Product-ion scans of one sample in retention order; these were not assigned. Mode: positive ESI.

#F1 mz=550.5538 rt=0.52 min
{"data": {"116.052": 177, "120.064": 355, "126.039": 152, "127.071": 184, "129.085": 221, "132.045": 143, "138.034": 203, "148.036": 147, "156.064": 142, "166.063": 244, "173.068": 149, "181.069": 142, "187.082": 305, "189.097": 226, "197.068": 174, "198.061": 230, "229.087": 999, "230.091": 222, "237.053": 145, "244.096": 221, "255.062": 194, "256.060": 151, "276.069": 268, "286.099": 340, "308.082": 156, "338.081": 161, "350.086": 175, "386.978": 180}}

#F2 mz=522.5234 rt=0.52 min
{"data": {"86.084": 135, "102.040": 207, "110.041": 157, "112.059": 211, "120.029": 999, "120.065": 171, "126.075": 158, "129.085": 184, "130.031": 183, "138.038": 232, "148.041": 165, "162.057": 130, "166.064": 180, "168.044": 299, "172.087": 147, "181.074": 405, "189.061": 299, "189.096": 303, "196.057": 132, "199.044": 146, "201.099": 146, "209.063": 294, "211.078": 174, "214.042": 206, "244.097": 159, "286.104": 132, "295.087": 198, "308.081": 493}}

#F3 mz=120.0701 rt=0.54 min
{"data": {"60.086": 24, "63.040": 22, "66.097": 22, "72.986": 25, "77.030": 106, "78.034": 33, "89.058": 22, "91.044": 365, "92.030": 36, "92.047": 58, "93.059": 33, "94.999": 23, "95.038": 28, "101.033": 29, "102.006": 24, "102.035": 193, "103.043": 999, "104.046": 195, "105.037": 20, "117.047": 67, "118.054": 123, "118.074": 40, "120.068": 218}}

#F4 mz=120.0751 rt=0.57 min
{"data": {"54.023": 40, "55.949": 43, "70.910": 40, "77.033": 83, "77.893": 47, "78.037": 65, "90.992": 37, "91.050": 496, "92.053": 78, "93.054": 47, "94.053": 36, "94.896": 44, "102.040": 280, "103.049": 999, "104.052": 71, "117.049": 88, "118.028": 34, "118.058": 216, "118.080": 109, "120.074": 149}}

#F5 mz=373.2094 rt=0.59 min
{"data": {"82.062": 186, "86.094": 91, "110.059": 80, "116.067": 111, "127.083": 999, "128.067": 141, "128.087": 140, "129.099": 82, "137.069": 85, "141.100": 79, "148.059": 79, "153.099": 675, "154.098": 79, "166.083": 78, "172.103": 379, "181.093": 329, "198.119": 223, "199.103": 669, "200.107": 92, "201.119": 110, "215.145": 163, "225.128": 134, "226.113": 126, "227.097": 271, "243.139": 214, "244.123": 247, "274.144": 103, "352.189": 76}}

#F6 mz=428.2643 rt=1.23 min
{"data": {"84.081": 24, "86.095": 26, "116.073": 25, "126.053": 28, "126.093": 25, "129.103": 37, "136.070": 26, "143.082": 39, "144.081": 999, "145.086": 112, "161.107": 41, "167.119": 23, "171.079": 46, "171.111": 30, "183.107": 33, "199.069": 24, "209.128": 154, "210.129": 31, "213.112": 24, "214.114": 30, "226.156": 100, "226.187": 27, "242.109": 30, "256.165": 24, "268.166": 141, "269.164": 43, "284.108": 28, "296.117": 26}}

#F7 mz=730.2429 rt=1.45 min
{"data": {"96.045": 38, "120.045": 99, "126.056": 48, "138.055": 83, "144.067": 35, "148.040": 66, "155.083": 38, "162.075": 52, "168.066": 45, "178.073": 999, "179.076": 109, "180.079": 30, "196.061": 40, "241.080": 28, "259.095": 28, "295.092": 60, "297.112": 100, "298.114": 35, "325.104": 48, "327.120": 68, "343.113": 43, "344.122": 30, "388.138": 44, "426.158": 43, "553.182": 31, "712.254": 32, "713.237": 36, "730.237": 175}}

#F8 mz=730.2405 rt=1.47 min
{"data": {"120.043": 63, "138.056": 46, "139.060": 33, "144.062": 28, "148.041": 53, "161.045": 35, "162.075": 40, "168.065": 37, "178.073": 999, "179.075": 113, "186.075": 44, "204.089": 28, "214.071": 68, "230.153": 29, "259.090": 52, "269.120": 30, "270.139": 37, "295.095": 49, "297.109": 171, "298.112": 45, "325.115": 68, "327.121": 118, "329.130": 29, "343.115": 45, "388.137": 44, "553.171": 36, "712.224": 63, "730.245": 262}}

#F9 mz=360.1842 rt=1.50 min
{"data": {"84.080": 24, "86.096": 47, "102.057": 21, "112.112": 38, "114.096": 23, "129.101": 31, "129.137": 48, "137.023": 999, "138.027": 120, "139.030": 35, "141.101": 30, "144.083": 24, "146.164": 46, "171.151": 32, "184.099": 27, "188.176": 31, "194.081": 720, "195.084": 78, "211.108": 23, "230.187": 25, "258.181": 28, "265.155": 57, "282.182": 91, "285.146": 49, "302.169": 91, "317.084": 44, "333.050": 47, "335.091": 35}}

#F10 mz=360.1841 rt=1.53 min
{"data": {"112.112": 31, "129.102": 23, "129.138": 31, "137.024": 999, "138.026": 103, "141.102": 28, "144.080": 39, "146.164": 51, "171.148": 26, "194.081": 757, "195.084": 83, "210.079": 22, "211.111": 47, "265.155": 34, "282.181": 72, "285.144": 69, "302.171": 98, "303.173": 31, "317.081": 26, "333.052": 34, "335.092": 33}}

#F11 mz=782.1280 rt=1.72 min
{"data": {"138.055": 59, "144.081": 999, "145.085": 125, "161.108": 209, "162.109": 24, "276.105": 23, "622.026": 191, "623.028": 23, "644.009": 36}}

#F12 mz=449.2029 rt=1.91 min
{"data": {"129.102": 100, "136.074": 82, "138.055": 114, "149.059": 80, "158.093": 73, "159.078": 71, "162.075": 73, "166.085": 73, "171.075": 107, "175.122": 70, "181.110": 72, "189.086": 90, "201.122": 97, "207.108": 115, "221.093": 70, "239.101": 177, "249.122": 137, "251.096": 85, "257.119": 85, "276.096": 78, "315.046": 87, "320.154": 76, "336.152": 423, "337.160": 129, "377.179": 115, "405.209": 73, "431.186": 85, "449.200": 999}}

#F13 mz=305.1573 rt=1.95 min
{"data": {"82.064": 39, "103.054": 35, "105.032": 34, "112.074": 56, "120.044": 39, "120.083": 34, "127.087": 48, "129.103": 41, "130.065": 70, "133.960": 46, "144.081": 46, "144.103": 41, "146.105": 34, "152.142": 34, "153.100": 100, "156.105": 34, "157.073": 40, "159.092": 36, "179.122": 56, "181.096": 45, "195.135": 38, "200.061": 39, "212.953": 36, "216.075": 53, "218.025": 34, "264.909": 36, "275.043": 39, "305.158": 999}}

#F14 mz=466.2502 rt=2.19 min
{"data": {"86.096": 394, "106.053": 318, "115.083": 397, "120.083": 467, "126.053": 360, "129.101": 402, "130.064": 300, "138.056": 683, "141.103": 350, "152.080": 305, "153.103": 462, "155.088": 326, "159.080": 329, "162.084": 352, "171.074": 542, "186.039": 331, "189.086": 342, "198.090": 316, "203.069": 524, "225.170": 647, "253.115": 318, "313.083": 308, "339.135": 477, "347.167": 318, "369.148": 999, "384.239": 561, "387.154": 420, "464.208": 347}}

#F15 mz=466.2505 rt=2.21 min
{"data": {"86.093": 520, "110.069": 440, "112.084": 473, "120.083": 565, "127.087": 999, "129.102": 955, "130.085": 387, "136.075": 807, "138.057": 654, "143.083": 437, "165.100": 456, "171.075": 431, "183.147": 618, "203.064": 470, "216.097": 367, "225.172": 843, "226.120": 551, "245.093": 362, "249.121": 434, "270.194": 376, "313.080": 376, "367.158": 359, "369.146": 657, "370.146": 462, "387.158": 584, "440.270": 468, "457.288": 420, "464.206": 618}}

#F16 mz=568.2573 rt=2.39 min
{"data": {"120.082": 341, "126.054": 318, "127.086": 500, "129.103": 512, "138.053": 999, "144.067": 592, "155.081": 490, "162.077": 646, "167.081": 326, "171.074": 481, "181.098": 292, "182.082": 735, "185.094": 410, "186.078": 338, "187.071": 741, "189.086": 307, "201.128": 274, "211.109": 313, "216.099": 539, "243.099": 303, "245.116": 537, "267.132": 358, "268.115": 335, "276.110": 395, "283.130": 843, "286.139": 387, "474.197": 687, "568.255": 420}}

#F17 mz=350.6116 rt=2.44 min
{"data": {"84.078": 241, "86.093": 202, "110.069": 241, "120.041": 267, "120.077": 213, "121.027": 246, "121.079": 208, "127.084": 405, "129.099": 374, "130.047": 336, "133.028": 254, "136.074": 233, "140.076": 217, "148.049": 223, "150.051": 190, "157.100": 187, "168.063": 303, "176.054": 986, "178.066": 185, "181.094": 189, "183.152": 230, "187.098": 190, "241.111": 197, "249.142": 279, "253.156": 192, "259.098": 205, "295.087": 999, "296.091": 297}}

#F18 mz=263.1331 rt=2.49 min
{"data": {"77.039": 36, "84.078": 116, "86.094": 63, "91.050": 34, "93.043": 35, "93.068": 38, "103.051": 139, "104.053": 48, "110.070": 38, "112.083": 41, "116.068": 231, "120.078": 999, "121.079": 77, "122.069": 34, "129.098": 79, "146.055": 42, "147.091": 35, "151.048": 36, "160.107": 52, "169.054": 33, "170.065": 97, "170.094": 109, "171.069": 43, "175.084": 40, "178.053": 34, "187.122": 85, "215.111": 47, "217.107": 37}}

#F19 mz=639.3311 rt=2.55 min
{"data": {"126.053": 148, "127.082": 152, "129.099": 330, "136.060": 123, "138.051": 357, "141.100": 439, "143.077": 123, "155.078": 233, "162.072": 168, "168.061": 119, "169.094": 888, "170.097": 187, "186.120": 183, "187.104": 120, "189.084": 116, "212.136": 187, "222.116": 168, "240.130": 999, "241.134": 138, "252.129": 145, "256.124": 227, "258.140": 413, "270.141": 153, "283.170": 174, "287.163": 120, "311.166": 396, "327.160": 115, "455.251": 284}}

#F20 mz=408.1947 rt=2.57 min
{"data": {"84.041": 41, "84.077": 54, "86.052": 45, "86.092": 142, "103.050": 47, "110.066": 62, "116.065": 54, "120.076": 999, "121.079": 59, "127.078": 53, "129.096": 61, "136.070": 230, "138.052": 40, "139.080": 34, "148.052": 100, "171.070": 47, "185.052": 39, "186.127": 43, "201.115": 89, "230.129": 36, "233.155": 266, "234.157": 63, "237.114": 46, "247.111": 40, "255.097": 61, "261.133": 54, "345.127": 33, "352.161": 32}}

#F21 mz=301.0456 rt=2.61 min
{"data": {"84.075": 573, "86.086": 711, "102.045": 326, "103.044": 257, "110.062": 638, "120.071": 278, "124.063": 276, "127.072": 359, "128.096": 297, "129.092": 816, "130.039": 590, "141.009": 433, "141.089": 295, "147.040": 278, "155.066": 255, "159.018": 749, "173.091": 276, "177.026": 371, "185.054": 252, "186.062": 354, "188.052": 573, "190.113": 252, "195.038": 478, "211.067": 880, "213.041": 252, "241.079": 304, "255.125": 314, "301.043": 999}}

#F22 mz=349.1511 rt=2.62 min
{"data": {"85.032": 61, "86.049": 52, "87.046": 134, "98.051": 115, "102.043": 64, "104.043": 162, "110.060": 191, "111.078": 50, "112.069": 55, "120.070": 66, "121.073": 88, "129.090": 115, "132.070": 54, "132.089": 80, "141.091": 50, "143.069": 977, "144.070": 123, "145.073": 49, "146.050": 104, "155.104": 51, "157.097": 52, "172.089": 55, "178.072": 81, "187.090": 60, "191.068": 170, "213.101": 52, "221.080": 55, "349.151": 999}}

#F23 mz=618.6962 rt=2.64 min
{"data": {"84.070": 105, "105.052": 260, "129.086": 472, "155.063": 118, "181.039": 273, "187.048": 189, "187.084": 176, "199.047": 198, "200.114": 184, "203.075": 93, "216.071": 999, "217.074": 115, "231.068": 280, "232.073": 173, "245.047": 129, "276.121": 326, "302.063": 182, "330.125": 136, "347.147": 151, "393.920": 164, "413.080": 134, "413.928": 102, "431.087": 112, "475.934": 155, "477.929": 195, "478.170": 129, "539.937": 570, "557.944": 163}}

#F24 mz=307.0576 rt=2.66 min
{"data": {"84.072": 161, "93.025": 212, "95.051": 194, "96.058": 273, "108.033": 377, "110.059": 110, "120.033": 758, "120.069": 194, "121.040": 196, "122.057": 244, "123.068": 722, "124.074": 999, "125.058": 117, "125.081": 109, "129.092": 190, "136.027": 454, "136.065": 133, "148.036": 248, "153.087": 160, "177.006": 176, "183.989": 710, "185.987": 109, "186.016": 450, "204.025": 571, "213.093": 457, "214.092": 120, "241.086": 707, "307.058": 695}}

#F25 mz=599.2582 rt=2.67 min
{"data": {"112.075": 93, "116.060": 111, "127.039": 51, "128.094": 80, "129.090": 45, "138.043": 77, "145.047": 57, "156.089": 53, "173.040": 89, "186.059": 46, "197.085": 120, "214.112": 70, "232.119": 84, "255.122": 64, "294.094": 52, "312.102": 297, "313.103": 67, "329.163": 398, "330.166": 63, "398.176": 49, "426.169": 46, "427.154": 118, "444.178": 277, "445.181": 65, "456.212": 47, "484.206": 77, "502.214": 103, "599.258": 999}}

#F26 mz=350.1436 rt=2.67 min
{"data": {"84.074": 90, "86.088": 108, "87.046": 88, "98.050": 160, "104.042": 110, "106.038": 57, "110.060": 203, "111.063": 53, "113.061": 53, "116.061": 67, "120.069": 173, "126.042": 53, "129.091": 214, "141.088": 57, "143.068": 999, "144.072": 96, "146.050": 109, "156.068": 58, "171.060": 86, "173.114": 95, "178.114": 72, "182.065": 55, "185.085": 59, "191.068": 177, "213.023": 62, "223.139": 60, "237.097": 68, "263.121": 55}}

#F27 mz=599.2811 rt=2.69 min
{"data": {"86.056": 67, "112.080": 79, "115.080": 79, "116.064": 129, "120.073": 77, "127.043": 77, "128.100": 145, "129.098": 74, "132.057": 62, "138.048": 163, "144.056": 63, "155.075": 88, "156.092": 60, "171.068": 136, "173.047": 65, "197.094": 149, "198.112": 77, "232.128": 111, "255.132": 117, "272.157": 66, "294.102": 68, "312.113": 255, "329.176": 383, "398.190": 61, "444.197": 162, "484.225": 77, "502.235": 80, "599.281": 999}}

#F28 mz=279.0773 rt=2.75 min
{"data": {"84.076": 67, "91.048": 82, "92.045": 230, "95.054": 71, "103.049": 74, "107.045": 259, "108.039": 736, "109.041": 97, "119.045": 67, "120.074": 204, "122.066": 139, "124.081": 999, "125.065": 80, "125.083": 86, "127.081": 68, "132.074": 105, "133.080": 55, "136.069": 205, "142.061": 69, "156.004": 325, "159.086": 71, "160.068": 103, "170.051": 80, "186.023": 418, "204.033": 371, "205.036": 81, "213.103": 332, "279.077": 148}}

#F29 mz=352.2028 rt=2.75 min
{"data": {"84.076": 475, "86.092": 262, "101.066": 159, "102.050": 102, "110.092": 96, "112.068": 94, "120.059": 168, "120.073": 105, "129.096": 999, "130.100": 130, "136.071": 125, "141.094": 95, "142.116": 96, "185.090": 102, "187.136": 619, "195.103": 209, "197.155": 246, "211.132": 113, "212.094": 97, "213.074": 137, "224.164": 126, "225.147": 103, "230.100": 228, "231.088": 286, "242.171": 220, "267.063": 97, "285.075": 176, "313.093": 114}}

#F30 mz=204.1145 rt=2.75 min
{"data": {"94.035": 49, "109.047": 27, "119.029": 398, "121.043": 32, "136.055": 999, "137.041": 57, "137.047": 48, "137.057": 106, "144.039": 21, "148.055": 216}}

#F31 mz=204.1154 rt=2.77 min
{"data": {"91.051": 23, "92.019": 27, "119.030": 427, "120.030": 26, "120.076": 32, "134.011": 21, "136.055": 999, "137.040": 90, "137.057": 76, "138.054": 31, "148.055": 145, "149.063": 30, "163.029": 24}}

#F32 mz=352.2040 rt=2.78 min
{"data": {"84.076": 385, "84.953": 198, "86.092": 170, "116.064": 183, "120.075": 510, "129.096": 999, "130.059": 304, "130.097": 217, "134.056": 231, "139.080": 179, "142.116": 173, "143.075": 154, "143.112": 186, "150.049": 540, "152.063": 321, "163.078": 192, "169.125": 230, "187.136": 410, "197.155": 223, "201.115": 169, "207.065": 205, "212.093": 177, "213.078": 222, "224.166": 226, "230.102": 190, "231.088": 174, "249.089": 175, "275.105": 258}}

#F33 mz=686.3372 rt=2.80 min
{"data": {"126.049": 59, "129.098": 88, "132.059": 56, "136.066": 76, "138.049": 64, "141.095": 165, "169.089": 268, "171.065": 79, "177.091": 61, "189.077": 55, "201.115": 78, "203.093": 198, "204.096": 56, "213.079": 62, "229.110": 80, "231.087": 999, "232.090": 93, "233.095": 63, "240.124": 54, "243.084": 72, "258.133": 940, "259.134": 137, "312.143": 68, "330.149": 824, "331.155": 91, "357.194": 84, "401.219": 68, "429.214": 152}}

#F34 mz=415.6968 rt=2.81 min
{"data": {"84.075": 264, "86.056": 285, "86.091": 398, "110.066": 366, "115.079": 205, "120.075": 193, "125.064": 195, "129.096": 535, "130.043": 176, "132.058": 999, "136.056": 600, "141.061": 193, "143.111": 222, "148.055": 335, "155.074": 262, "157.090": 861, "169.128": 385, "173.048": 231, "183.104": 229, "185.083": 482, "186.083": 241, "189.117": 298, "197.120": 338, "201.113": 207, "204.116": 429, "223.106": 176, "241.118": 297, "258.142": 201}}

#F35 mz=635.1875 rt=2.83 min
{"data": {"129.094": 49, "130.026": 45, "142.078": 50, "147.051": 226, "155.074": 59, "184.088": 88, "213.112": 44, "229.108": 48, "259.098": 153, "277.107": 84, "295.111": 70, "305.096": 132, "336.122": 54, "389.148": 46, "390.135": 52, "407.159": 999, "408.162": 231, "409.157": 111, "417.142": 44, "505.130": 386, "506.133": 82, "507.130": 54, "519.206": 115, "520.208": 49, "537.216": 630, "538.217": 173, "539.213": 84, "617.175": 62}}

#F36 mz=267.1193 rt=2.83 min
{"data": {"84.076": 541, "103.048": 319, "107.043": 198, "110.066": 349, "113.072": 214, "120.035": 220, "120.075": 868, "129.096": 999, "130.061": 230, "139.033": 260, "141.018": 313, "146.052": 202, "156.038": 234, "158.062": 226, "159.024": 208, "171.060": 222, "177.036": 242, "177.098": 315, "180.102": 202, "187.127": 214, "198.047": 484, "204.130": 212, "219.080": 200, "220.085": 359, "221.095": 246, "248.082": 232, "265.106": 262, "267.117": 281}}

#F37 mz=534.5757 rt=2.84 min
{"data": {"120.074": 100, "129.096": 113, "132.060": 134, "136.055": 999, "137.056": 81, "138.049": 79, "143.112": 62, "147.053": 115, "155.074": 95, "171.068": 109, "189.077": 55, "232.071": 95, "259.097": 88, "312.036": 178, "313.037": 68, "330.045": 275, "331.047": 56, "396.887": 76, "402.090": 71, "410.007": 101, "414.090": 141, "428.018": 56, "431.115": 58, "441.097": 52, "451.973": 95, "482.054": 71, "494.055": 74, "531.935": 81}}

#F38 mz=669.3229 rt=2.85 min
{"data": {"127.079": 216, "129.096": 395, "141.095": 618, "155.074": 535, "156.075": 167, "169.090": 999, "186.115": 385, "205.071": 239, "208.097": 170, "212.093": 216, "226.108": 698, "228.124": 375, "238.108": 229, "240.122": 430, "256.116": 597, "270.132": 245, "282.131": 387, "283.128": 205, "287.158": 180, "299.156": 252, "309.140": 440, "327.149": 974, "353.201": 200, "455.237": 436, "468.221": 194, "557.264": 306, "660.315": 173, "669.324": 348}}

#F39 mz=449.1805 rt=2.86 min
{"data": {"84.040": 40, "103.049": 57, "110.065": 30, "112.084": 24, "113.066": 23, "115.081": 55, "116.064": 422, "117.067": 25, "120.075": 999, "121.077": 114, "127.079": 31, "129.058": 22, "129.095": 41, "130.057": 25, "132.058": 24, "141.058": 147, "143.109": 22, "159.069": 153, "159.105": 23, "187.062": 91, "197.115": 27, "211.096": 29, "213.080": 22, "235.096": 67, "243.126": 25, "263.126": 206, "264.129": 68, "288.120": 25}}

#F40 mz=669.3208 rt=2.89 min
{"data": {"127.083": 234, "129.095": 672, "132.061": 212, "138.047": 204, "141.094": 726, "153.094": 205, "155.072": 680, "159.082": 213, "169.087": 999, "170.053": 217, "171.067": 432, "185.118": 290, "186.113": 405, "189.080": 277, "205.071": 241, "212.091": 314, "226.107": 484, "228.121": 342, "229.107": 316, "238.103": 334, "240.121": 401, "256.118": 489, "282.131": 218, "299.155": 262, "309.141": 258, "327.149": 825, "455.237": 213, "669.320": 417}}

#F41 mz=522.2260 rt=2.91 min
{"data": {"84.040": 101, "86.091": 115, "102.048": 218, "115.081": 103, "120.074": 624, "129.058": 311, "129.094": 130, "138.046": 103, "144.073": 99, "147.068": 208, "162.082": 176, "166.076": 174, "171.066": 109, "175.109": 165, "201.111": 345, "203.092": 103, "207.102": 999, "208.105": 160, "212.091": 140, "213.076": 117, "231.086": 131, "235.096": 207, "240.085": 388, "241.074": 114, "258.093": 326, "263.089": 163, "346.164": 188, "350.114": 166}}

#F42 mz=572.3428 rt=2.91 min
{"data": {"84.075": 125, "102.049": 167, "120.073": 300, "127.078": 194, "129.095": 784, "147.105": 178, "155.073": 142, "169.088": 188, "171.069": 176, "173.118": 136, "183.138": 138, "186.113": 999, "187.119": 203, "189.075": 155, "211.132": 211, "214.107": 864, "215.111": 197, "227.089": 225, "228.158": 300, "229.106": 149, "230.102": 210, "243.157": 131, "260.182": 655, "277.101": 123, "294.163": 134, "313.167": 202, "359.246": 184, "572.341": 442}}

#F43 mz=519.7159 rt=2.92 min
{"data": {"84.074": 72, "86.091": 92, "102.048": 90, "120.074": 492, "121.077": 79, "129.058": 134, "129.095": 131, "132.057": 122, "144.070": 103, "158.083": 92, "159.066": 79, "162.082": 222, "175.109": 114, "183.101": 73, "185.083": 102, "201.113": 147, "207.102": 999, "208.103": 128, "229.106": 76, "231.086": 73, "235.094": 223, "240.084": 105, "258.093": 131, "263.088": 75, "272.120": 101, "346.164": 160, "350.114": 156, "475.197": 78}}

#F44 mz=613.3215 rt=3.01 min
{"data": {"86.091": 34, "127.079": 62, "129.095": 58, "148.052": 36, "155.073": 593, "156.076": 44, "169.124": 128, "185.155": 52, "197.118": 152, "213.149": 53, "226.143": 282, "227.146": 46, "254.136": 999, "255.138": 134, "256.141": 34, "261.130": 182, "325.205": 373, "326.208": 72, "339.221": 156, "353.199": 327, "354.201": 85, "367.212": 232, "368.216": 38, "438.281": 50, "466.276": 112, "514.259": 230, "515.260": 67, "613.321": 402}}

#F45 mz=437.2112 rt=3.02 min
{"data": {"84.039": 20, "84.076": 25, "103.049": 18, "110.064": 26, "120.074": 108, "127.078": 28, "129.094": 104, "132.057": 27, "132.096": 20, "136.070": 27, "137.071": 28, "138.048": 47, "143.113": 18, "147.103": 22, "152.065": 20, "159.083": 23, "183.099": 21, "183.140": 22, "195.065": 21, "200.124": 28, "235.099": 22, "237.070": 23, "243.118": 20, "244.077": 19, "269.110": 21, "310.128": 20, "336.135": 28, "437.211": 999}}

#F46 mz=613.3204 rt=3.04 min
{"data": {"86.091": 62, "127.079": 69, "129.094": 73, "136.069": 43, "155.073": 604, "156.074": 53, "169.124": 150, "185.155": 54, "197.117": 144, "213.147": 87, "215.128": 56, "226.143": 275, "254.136": 999, "255.138": 180, "261.130": 141, "325.204": 306, "326.204": 62, "339.221": 164, "353.199": 298, "354.200": 67, "367.212": 235, "368.216": 51, "438.284": 58, "466.275": 110, "467.277": 45, "514.256": 338, "515.259": 83, "613.321": 296}}

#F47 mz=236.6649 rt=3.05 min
{"data": {"84.076": 999, "85.034": 116, "85.079": 218, "86.092": 372, "86.968": 124, "95.056": 121, "98.070": 150, "100.071": 126, "101.957": 124, "113.031": 118, "116.060": 184, "120.075": 165, "129.095": 718, "130.058": 255, "130.076": 191, "134.092": 278, "136.067": 113, "141.090": 115, "146.056": 115, "146.085": 126, "147.052": 126, "147.104": 223, "148.106": 120, "166.072": 129, "184.958": 116, "195.081": 131, "197.154": 131, "227.057": 121}}

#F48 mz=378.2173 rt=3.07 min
{"data": {"84.077": 207, "86.093": 160, "103.049": 85, "110.019": 66, "110.065": 206, "120.074": 543, "129.096": 999, "130.081": 65, "131.042": 66, "136.070": 109, "141.060": 64, "154.077": 76, "156.072": 78, "185.156": 346, "187.100": 261, "197.116": 106, "199.098": 658, "200.103": 90, "204.123": 349, "209.085": 64, "211.132": 66, "215.127": 181, "221.093": 66, "227.091": 598, "228.099": 71, "242.174": 85, "317.204": 154, "340.167": 141}}

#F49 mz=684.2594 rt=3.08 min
{"data": {"84.076": 96, "105.060": 299, "120.074": 122, "127.079": 96, "129.096": 508, "144.061": 111, "150.051": 123, "169.124": 104, "171.068": 148, "181.051": 282, "188.094": 145, "197.118": 216, "199.060": 191, "200.131": 169, "213.076": 97, "213.112": 117, "214.143": 91, "215.128": 104, "216.087": 999, "217.090": 153, "245.117": 115, "261.076": 174, "302.084": 162, "312.136": 116, "329.166": 139, "407.173": 303, "478.209": 99, "486.153": 111}}

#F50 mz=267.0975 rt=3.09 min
{"data": {"84.042": 156, "84.076": 249, "97.005": 83, "101.019": 137, "115.048": 139, "119.064": 83, "120.074": 999, "122.982": 107, "125.984": 83, "129.062": 118, "130.058": 141, "135.025": 84, "136.922": 83, "138.105": 102, "143.046": 89, "144.075": 592, "145.078": 130, "147.120": 90, "149.059": 132, "160.043": 140, "174.014": 94, "174.080": 111, "175.090": 123, "193.046": 99, "195.101": 181, "202.078": 145, "246.086": 114, "267.096": 102}}

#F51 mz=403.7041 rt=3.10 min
{"data": {"84.040": 72, "84.077": 104, "101.065": 102, "102.049": 140, "120.074": 999, "121.078": 83, "129.095": 175, "130.079": 118, "139.078": 324, "147.069": 204, "147.105": 180, "162.084": 77, "165.094": 164, "196.084": 196, "197.120": 103, "207.102": 261, "214.143": 113, "226.143": 147, "242.072": 104, "244.154": 659, "245.157": 75, "267.116": 125, "275.037": 247, "276.120": 131, "332.066": 169, "333.074": 71, "363.143": 83, "387.083": 105}}

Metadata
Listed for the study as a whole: Staphylococcus aureus, Staphylococcus haemolyticus, Acinetobacter pittii, Pantoea conspicua
Mass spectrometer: maXis
Extract: 50% methanol
Material: bacterial isolate extract
Method: C18 reversed phase, positive mode, maXis Impact
Title: Metabolome vs Metagenome Project
Keywords: Bacteria, ISS
